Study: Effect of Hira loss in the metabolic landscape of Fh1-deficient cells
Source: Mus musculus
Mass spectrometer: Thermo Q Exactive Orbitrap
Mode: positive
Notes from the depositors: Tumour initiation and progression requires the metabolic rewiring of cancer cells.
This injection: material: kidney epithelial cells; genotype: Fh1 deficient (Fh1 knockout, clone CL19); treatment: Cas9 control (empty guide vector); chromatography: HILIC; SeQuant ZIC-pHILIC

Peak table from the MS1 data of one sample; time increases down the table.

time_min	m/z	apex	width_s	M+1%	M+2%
8.34	229.118	9.3e5	55	-	-
8.34	105.074	7.1e5	52	-	-
8.34	180.102	3.0e5	14	-	-
8.34	185.092	3.0e5	70	-	-
8.34	298.096	2.7e5	21	-	-
8.34	174.992	2.3e5	12	-	-
8.34	223.096	2.2e5	14	-	-
8.36	213.094	2.1e6	7	-	-
8.36	425.177	9.2e5	45	-	-
8.36	231.133	6.0e5	57	-	-
8.36	168.069	5.5e5	60	-	-
8.36	114.066	4.4e5	56	-	-
8.36	401.194	3.9e5	22	-	-
8.36	109.076	3.2e5	50	-	-
8.36	89.071	3.1e5	45	-	-
8.36	212.127	2.9e5	13	-	-
8.36	344.227	2.6e5	12	-	-
8.36	299.161	2.6e5	9	-	-
8.36	245.149	2.5e5	7	-	-
8.36	188.958	2.5e5	10	-	-
8.36	786.161	2.5e5	12	-	-
8.36	234.108	2.2e5	17	-	-
8.36	184.097	2.1e5	19	-	-
8.36	114.055	1.9e5	12	-	-
8.36	215.023	1.9e5	16	-	-
8.38	248.169	2.8e5	21	-	-
8.38	324.177	2.2e5	20	-	-
8.38	338.161	1.9e5	14	-	-
8.40	162.112	2.9e5	5	-	-
8.42	129.066	1.6e6	16	-	-
8.42	111.117	5.6e5	57	-	-
8.42	385.196	4.4e5	34	-	-
8.42	391.283	4.2e5	55	-	-
8.42	168.113	3.8e5	15	-	-
8.42	240.142	2.5e5	15	-	-
8.42	445.666	2.5e5	12	-	-
8.42	212.176	2.3e5	42	-	-
8.42	86.096	2.2e5	6	-	-
8.42	328.201	2.1e5	10	-	-
8.42	430.070	2.0e5	8	-	-
